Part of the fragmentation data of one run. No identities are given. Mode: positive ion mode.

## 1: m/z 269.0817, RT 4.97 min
111.141 8
139.102 7
141.090 23
165.092 11
175.101 8
177.095 4
179.147 5
181.102 8
193.140 4
195.041 3
205.105 7
207.092 53
208.104 9
209.105 41
210.086 4
219.088 17
224.096 4
225.086 32
233.067 34
249.049 3
251.098 100
252.078 11

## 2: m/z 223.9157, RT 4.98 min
137.043 3
147.106 15
151.161 6
173.063 9
177.106 7
179.092 35
181.122 5
191.104 16
205.075 100
206.077 7
207.061 13

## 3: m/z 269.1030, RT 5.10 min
111.149 6
139.026 5
141.078 33
165.092 15
175.119 7
179.112 7
181.093 6
189.125 3
195.122 6
205.092 7
207.064 61
208.075 7
209.080 42
210.101 4
219.070 18
220.049 4
223.068 4
225.092 33
233.109 30
237.079 7
249.113 6
251.074 100
252.073 7

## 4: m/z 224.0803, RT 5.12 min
105.065 5
109.070 7
113.094 14
119.116 4
137.159 14
147.077 9
151.101 5
152.093 5
165.096 44
167.049 5
173.101 6
175.043 6
177.150 11
179.095 33
180.048 5
181.136 11
183.064 3
191.058 9
192.040 5
193.071 5
205.049 100
206.094 5
207.135 31

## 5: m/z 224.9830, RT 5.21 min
113.083 9
119.152 5
147.137 11
163.045 5
165.106 10
173.019 6
177.055 6
179.069 18
181.071 7
182.960 3
191.169 13
193.065 9
197.178 3
205.045 100
205.961 4
207.032 19
207.220 7
207.990 4

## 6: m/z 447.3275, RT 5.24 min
237.128 42
238.119 15
278.163 13
291.060 77
293.028 30
306.127 15
307.040 13
309.064 35
335.024 17
346.991 13
351.119 23
365.172 19
376.117 17
400.895 17
401.867 14
402.930 40
405.866 17
410.143 22
411.155 28
416.234 14
417.963 15
423.955 21
427.105 14
428.142 100
429.088 70
430.109 60
431.125 39
439.291 13

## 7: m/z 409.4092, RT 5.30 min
190.061 10
279.078 9
281.113 10
282.078 12
282.994 10
283.210 10
284.337 13
295.037 14
308.109 10
309.059 100
310.103 24
312.038 13
323.108 15
333.101 11
337.126 54
338.068 19
349.035 13
351.064 49
352.005 12
363.130 17
367.115 14
381.164 13
390.101 17
391.157 51
391.947 11
392.142 20
393.126 20
400.172 12

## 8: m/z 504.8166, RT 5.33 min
267.160 33
268.211 8
295.124 100
296.138 5
316.079 5
323.152 30
324.203 11
352.093 9
358.098 62
359.031 11
378.044 12
379.973 8
438.990 6
442.059 9
443.120 31
444.098 16
457.124 5
458.166 5
461.113 14
462.112 7
467.150 6
469.198 7
475.179 35
485.057 11
485.255 6
486.068 26
487.125 28
487.994 5

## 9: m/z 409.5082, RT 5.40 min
189.999 26
254.089 17
281.107 30
283.110 21
292.115 19
295.120 20
309.090 34
310.111 19
311.075 31
312.079 25
313.123 17
321.161 22
333.170 18
336.057 28
349.132 24
350.129 29
351.039 19
354.943 22
362.210 25
367.912 19
373.172 47
378.218 18
384.881 38
390.122 100
390.982 58
391.268 49
392.168 45
393.124 40

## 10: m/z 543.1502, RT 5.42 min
241.098 33
333.041 43
363.081 29
398.107 91
409.994 25
433.128 27
453.033 38
455.326 28
479.045 46
483.048 36
484.050 37
496.109 44
498.080 28
500.016 25
500.976 26
505.978 41
507.112 38
512.269 31
516.327 30
518.654 26
524.116 100
525.174 71
525.783 33
526.111 76
527.014 65
532.452 28
533.521 38
533.963 40

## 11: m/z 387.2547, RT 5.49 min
249.095 3
269.116 6
287.039 12
309.148 11
327.133 12
329.074 14
341.130 3
345.108 6
351.107 12
352.119 4
368.098 5
369.126 100
370.124 23

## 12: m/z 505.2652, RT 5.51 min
281.935 23
295.167 16
318.011 33
319.938 11
324.992 12
350.999 14
352.131 16
375.066 21
377.974 100
379.985 42
393.034 16
418.007 13
444.889 11
458.122 16
459.121 16
460.085 28
461.133 15
462.174 25
469.072 12
478.089 19
481.653 12
485.983 24
487.144 85
488.061 45
488.307 14
488.992 24
489.205 13
494.851 14

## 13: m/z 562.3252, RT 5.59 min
223.008 8
249.988 11
250.952 8
321.934 22
339.970 78
341.094 15
341.872 13
342.976 9
361.858 11
362.406 11
370.361 8
371.190 11
399.223 9
457.022 8
473.049 9
497.948 17
499.029 100
499.516 8
499.973 37
500.929 58
501.093 10
501.234 8
515.998 28
516.806 9
516.955 8
521.020 8
522.178 8
543.945 13

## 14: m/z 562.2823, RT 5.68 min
223.201 7
224.051 15
241.171 7
339.113 10
372.334 7
383.139 7
399.314 15
497.184 9
498.015 14
499.065 30
500.990 26
502.119 9
503.978 11
511.138 7
516.042 9
516.523 7
520.157 10
527.867 7
529.128 9
531.243 7
542.792 10
543.141 38
543.356 8
544.099 38
545.122 21
546.094 16
552.089 8
560.321 100

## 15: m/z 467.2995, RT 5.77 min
210.111 20
233.025 15
246.061 15
334.131 25
335.012 18
337.085 16
347.100 19
351.207 15
369.101 38
377.171 28
381.175 18
389.205 22
393.201 21
419.920 24
421.167 18
422.248 21
424.165 17
431.123 29
433.192 27
435.047 18
438.033 42
445.803 18
447.035 22
448.029 37
449.188 100
450.064 71
450.261 16
451.198 63

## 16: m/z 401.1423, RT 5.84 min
159.163 7
175.134 4
185.130 5
201.148 6
213.162 8
215.149 5
217.162 4
229.104 5
251.198 5
255.139 4
257.089 4
301.174 5
305.171 4
325.225 16
335.213 6
337.167 9
337.418 4
339.161 7
343.177 21
347.194 9
353.116 7
355.251 7
365.215 48
366.156 12
381.172 23
382.193 7
383.230 100
384.241 14

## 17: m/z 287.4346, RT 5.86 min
144.147 15
147.167 15
184.967 13
195.930 27
201.175 28
211.147 18
213.013 18
213.990 15
225.865 16
227.128 14
227.964 13
233.211 22
239.178 16
241.974 94
243.073 91
244.041 25
245.014 78
245.170 23
256.080 15
259.079 29
262.867 16
264.896 24
265.923 29
268.066 26
269.126 100
271.959 18
273.166 13
279.084 25

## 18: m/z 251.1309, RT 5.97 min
123.164 5
139.130 100
141.101 5
145.145 7
149.129 7
159.148 7
161.128 17
163.166 10
167.115 71
168.112 80
169.100 12
173.116 12
174.164 5
175.156 7
177.138 16
181.086 11
189.131 5
191.105 20
193.068 24
201.119 7
205.121 35
207.091 6
208.105 17
209.126 93
210.105 11
219.038 6
233.085 84
234.073 9

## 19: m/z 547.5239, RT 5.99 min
232.966 11
292.983 6
294.965 4
299.048 4
332.956 3
359.994 20
362.015 7
420.017 100
421.001 16
422.014 45
460.052 8
462.084 4
483.073 3
529.169 5

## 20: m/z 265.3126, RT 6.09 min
139.052 6
175.057 4
177.062 4
191.128 4
203.090 100
204.084 14
247.067 83
248.069 14

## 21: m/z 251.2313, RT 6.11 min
111.137 15
126.079 5
135.117 13
139.088 76
141.004 10
149.095 13
151.082 6
159.089 6
161.079 12
163.061 10
165.136 6
167.007 55
168.079 88
169.098 24
173.044 10
177.040 8
181.100 14
191.142 19
193.077 27
205.093 12
207.081 6
208.090 17
209.106 100
210.095 7
219.079 11
232.161 6
233.052 39
234.096 9

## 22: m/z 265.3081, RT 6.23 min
139.054 9
175.138 5
191.104 6
203.088 100
204.107 11
219.041 4
247.054 84
248.076 9

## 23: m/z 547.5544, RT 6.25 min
232.993 7
293.011 6
300.009 4
359.998 20
361.057 4
362.017 8
420.032 100
421.022 20
422.015 41
460.027 8
462.071 5
520.108 3
527.950 6
529.116 4
529.917 3

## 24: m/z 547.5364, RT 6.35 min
232.975 8
234.955 3
292.979 10
294.949 5
299.989 4
360.015 27
361.967 11
420.021 100
421.003 22
421.996 53
460.021 8
527.977 3

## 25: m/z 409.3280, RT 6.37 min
139.099 19
210.084 8
249.173 14
251.213 10
253.147 7
257.140 9
267.176 15
269.198 12
271.131 8
279.185 11
289.163 7
291.154 25
295.149 13
297.198 41
303.168 11
309.162 36
310.202 8
321.225 13
322.141 8
348.062 6
349.122 10
350.141 6
373.218 21
379.286 10
390.159 12
391.204 100
392.220 27
394.151 6

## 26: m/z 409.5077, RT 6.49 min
162.072 11
189.997 14
213.166 8
231.100 17
283.196 23
289.156 8
291.131 7
295.111 8
297.147 13
303.143 8
305.132 8
309.122 13
331.078 12
332.129 8
345.132 13
349.099 32
350.100 9
351.098 10
363.117 14
365.110 16
366.146 8
367.157 8
373.124 13
381.148 13
390.057 8
391.130 100
392.183 16
393.157 8

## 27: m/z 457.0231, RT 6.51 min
225.137 10
227.188 10
229.099 11
263.157 11
265.183 25
267.178 20
279.155 14
281.142 21
293.135 24
333.215 11
337.157 23
338.197 12
361.184 20
379.147 28
385.229 35
386.199 11
391.209 12
403.233 100
404.253 27
409.279 11
419.209 56
420.165 17
421.212 41
422.142 12
437.216 73
438.158 23
439.207 59
440.216 17

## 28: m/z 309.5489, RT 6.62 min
135.165 8
137.120 16
145.020 4
147.077 12
153.099 4
155.182 24
156.174 5
159.102 6
165.007 4
173.081 8
175.149 6
177.119 5
181.128 6
183.099 5
191.096 5
209.058 4
210.034 4
213.135 7
227.130 6
231.157 7
237.154 19
245.217 6
255.139 27
256.136 10
273.152 93
274.191 21
291.148 100
292.127 38

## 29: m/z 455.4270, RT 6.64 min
225.129 6
241.056 5
243.077 5
263.134 6
279.145 8
281.108 11
283.152 7
307.219 6
309.128 7
321.154 8
359.229 6
361.154 5
367.080 6
385.211 6
395.188 5
401.220 15
403.181 11
407.225 13
409.163 8
410.085 6
418.236 8
419.238 57
420.227 17
421.213 15
436.188 21
437.206 100
438.183 27
439.230 28

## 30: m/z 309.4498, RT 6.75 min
137.162 20
145.022 9
155.182 24
159.203 9
161.185 10
164.936 13
171.063 22
174.049 18
211.201 12
221.150 17
227.038 14
236.081 15
237.061 14
249.062 10
252.036 15
253.208 10
254.145 31
255.214 18
262.012 14
263.016 22
269.009 17
272.119 13
273.134 69
277.193 9
281.201 16
290.161 31
291.204 100
292.174 52

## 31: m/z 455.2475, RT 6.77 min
255.170 9
267.149 10
277.146 19
279.120 13
281.144 11
283.223 8
285.143 20
295.087 12
297.115 9
299.063 11
302.122 14
303.149 12
323.105 13
355.157 9
377.135 10
378.206 11
385.155 8
395.150 14
409.192 11
417.155 16
418.245 8
419.200 46
420.238 17
435.206 87
436.234 56
437.192 100
438.181 27
439.317 9

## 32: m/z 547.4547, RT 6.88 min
232.957 10
234.967 3
293.008 5
295.020 4
299.969 3
342.028 3
359.991 29
360.999 5
361.981 13
420.003 100
421.025 20
422.017 45
460.045 5
462.067 3
528.244 6
529.099 8
530.151 5
531.054 4
531.218 3

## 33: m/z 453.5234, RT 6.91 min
225.063 11
227.076 6
249.063 7
263.080 12
277.106 7
279.103 9
281.135 9
283.167 7
293.158 11
295.121 25
337.128 6
367.180 8
381.128 7
383.246 7
389.286 8
393.182 7
399.198 12
407.145 19
408.244 11
416.230 30
417.259 21
418.232 9
419.195 15
433.330 7
434.208 48
435.202 100
436.153 42
437.198 31

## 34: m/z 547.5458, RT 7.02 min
293.036 4
300.040 3
318.023 3
342.042 4
359.963 32
361.080 7
362.019 10
414.254 3
419.996 100
421.033 15
422.015 50
423.092 4
439.042 4
460.105 5
462.124 5
465.040 11
467.000 5
487.046 5
529.224 6
530.167 6
531.300 5

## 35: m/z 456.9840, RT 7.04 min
211.104 16
263.121 12
265.159 14
267.085 12
269.243 18
281.179 14
295.070 11
297.096 10
333.168 13
345.129 12
359.165 11
361.159 10
377.281 9
379.197 11
385.225 12
391.221 9
393.177 14
401.204 13
403.214 19
411.255 9
419.208 43
420.215 16
421.210 51
422.251 15
437.227 100
438.252 32
439.216 96
440.235 45

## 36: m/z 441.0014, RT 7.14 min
209.151 17
211.134 11
225.076 21
227.134 9
243.158 11
244.122 13
245.157 18
263.173 11
265.102 10
267.161 45
277.188 8
279.169 9
283.111 9
285.086 23
293.123 10
329.283 15
347.237 22
363.165 12
387.218 17
388.218 9
393.185 9
403.260 19
404.216 9
405.227 54
421.171 53
422.177 30
423.213 100
424.214 33

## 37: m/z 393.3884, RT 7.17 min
211.070 4
241.104 13
243.002 4
251.138 4
255.031 4
263.194 7
269.125 4
279.089 3
281.116 8
287.175 7
294.125 4
305.117 5
315.120 7
316.093 3
329.159 11
331.145 7
333.138 19
335.136 5
339.149 4
347.171 31
348.094 7
351.059 4
357.119 19
359.438 4
365.149 4
374.189 8
375.168 100
376.159 16

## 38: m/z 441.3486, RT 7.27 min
171.193 4
197.100 4
209.113 9
213.098 6
225.097 3
227.148 6
229.260 5
243.130 6
245.143 4
249.206 3
265.145 5
267.145 22
268.160 5
283.191 3
285.130 15
387.207 5
405.213 22
406.287 4
423.249 100
424.227 30

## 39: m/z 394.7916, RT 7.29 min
221.204 15
237.149 18
241.137 32
243.154 52
253.159 17
255.149 34
263.140 17
281.224 26
287.187 20
289.150 29
291.149 41
293.135 25
305.161 24
307.179 31
315.167 15
317.168 29
329.156 16
331.164 36
333.183 42
335.153 37
347.146 39
349.184 71
351.195 16
357.136 18
359.156 43
375.139 100
376.107 26
377.166 70

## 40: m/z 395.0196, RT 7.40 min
197.098 21
227.168 20
239.162 15
241.150 28
243.113 73
253.131 13
255.125 17
273.077 13
279.167 16
281.182 19
289.195 20
291.125 35
293.152 24
305.154 23
307.203 25
317.140 26
331.168 33
333.170 21
335.220 28
347.168 31
348.115 100
349.148 77
350.161 14
357.168 19
359.125 28
375.122 60
377.182 80
378.231 22

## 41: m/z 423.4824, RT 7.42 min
179.143 5
197.110 6
241.130 6
243.141 15
265.088 9
267.061 9
277.041 6
277.235 7
283.143 10
295.183 8
309.118 6
311.090 11
321.211 7
325.125 7
335.108 8
340.098 5
353.188 5
361.147 7
363.251 10
364.223 9
376.091 6
379.173 37
387.194 15
395.300 6
404.255 12
405.217 100
406.201 37
407.263 9

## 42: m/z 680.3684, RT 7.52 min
377.233 3
496.265 4
505.249 4
547.274 62
548.300 16
591.284 100
592.248 35
593.224 7
636.271 10
637.276 3
661.143 4

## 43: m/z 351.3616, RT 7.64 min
129.085 23
131.090 14
135.091 9
145.075 9
147.155 8
149.118 8
157.055 7
159.124 8
161.112 13
163.093 6
171.117 21
173.133 8
175.116 12
185.101 9
189.103 7
199.140 9
217.197 35
225.156 6
231.234 17
233.139 6
241.148 83
242.127 13
259.181 100
260.182 13
277.187 20
314.069 6
333.102 20
334.134 9

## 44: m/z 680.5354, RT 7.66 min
369.093 3
437.047 4
478.342 3
496.267 8
503.161 5
505.266 4
547.300 78
548.292 19
549.263 4
573.190 3
574.241 3
588.027 6
591.239 100
592.269 41
593.232 5
636.241 12
637.370 5
638.921 3
643.124 4
661.212 10
662.088 10
662.241 4
663.140 12
664.188 6

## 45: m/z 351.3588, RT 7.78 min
137.017 21
157.144 19
175.059 25
217.176 25
227.147 24
233.194 22
235.143 22
241.136 100
259.164 44
260.237 29
265.179 27
277.138 52
280.012 30
291.140 64
292.159 22
295.151 21
298.928 23
304.122 25
305.221 48
307.029 49
309.200 24
318.100 39
321.834 21
332.135 56
333.148 83
333.860 22
335.211 45
336.834 24

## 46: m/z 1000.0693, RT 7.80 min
341.222 7
355.250 16
356.252 4
424.258 14
431.299 5
438.231 11
445.287 5
525.281 8
537.324 78
538.300 21
544.300 12
551.310 100
552.325 25
558.291 5
569.320 3
645.306 58
646.262 14
659.352 15
660.309 3
772.405 11
773.413 3
786.426 4
980.288 6
981.374 4

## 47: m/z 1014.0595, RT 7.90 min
355.272 17
438.228 10
445.298 7
525.306 7
551.299 100
552.266 29
558.281 5
569.296 4
659.338 36
660.284 13
786.415 10
787.432 4

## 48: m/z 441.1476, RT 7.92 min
169.058 10
183.095 12
211.122 47
223.128 11
225.178 16
265.151 14
269.154 38
270.194 14
277.182 15
281.142 14
283.158 17
323.238 11
325.105 9
333.271 11
335.151 10
337.160 10
347.244 9
379.137 10
387.255 10
391.153 11
403.188 27
404.153 11
405.267 34
421.251 100
422.222 40
423.256 73
424.247 20
425.136 11

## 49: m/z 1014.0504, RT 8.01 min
355.213 15
438.235 9
445.312 5
525.221 8
551.313 100
552.287 31
558.310 10
659.336 41
660.299 10
786.403 10

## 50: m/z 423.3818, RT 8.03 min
135.180 15
223.067 39
244.928 15
267.151 16
271.147 15
274.084 20
275.265 14
277.111 50
280.110 15
295.123 90
296.137 32
306.866 16
310.124 24
329.054 17
351.086 58
352.027 34
355.139 36
356.172 26
363.261 23
369.114 97
370.093 17
378.191 19
379.018 21
404.173 40
405.215 100
406.232 28
407.092 14
407.307 33

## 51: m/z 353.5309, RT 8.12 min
121.140 4
129.103 7
131.150 5
137.146 6
145.119 4
147.149 3
149.172 6
159.146 5
161.201 5
163.144 4
173.128 12
177.149 13
215.214 3
219.237 8
233.196 3
243.206 69
244.189 11
261.203 100
262.239 20
263.231 4
279.185 12
335.216 20

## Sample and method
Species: Fungi
Instrument: amaZon X
Study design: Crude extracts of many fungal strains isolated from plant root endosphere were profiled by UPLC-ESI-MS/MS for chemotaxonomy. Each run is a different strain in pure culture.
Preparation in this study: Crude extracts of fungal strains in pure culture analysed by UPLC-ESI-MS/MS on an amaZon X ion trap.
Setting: root endosphere isolate
Method: UPLC-ESI-MS/MS, amaZon X
Material: crude extract of pure fungal culture
Project: Metabolomics-based chemotaxonomy of root endophytic fungi - UPLC-ESI-MS/MS dataset
Keywords: Endophytes, Fungi
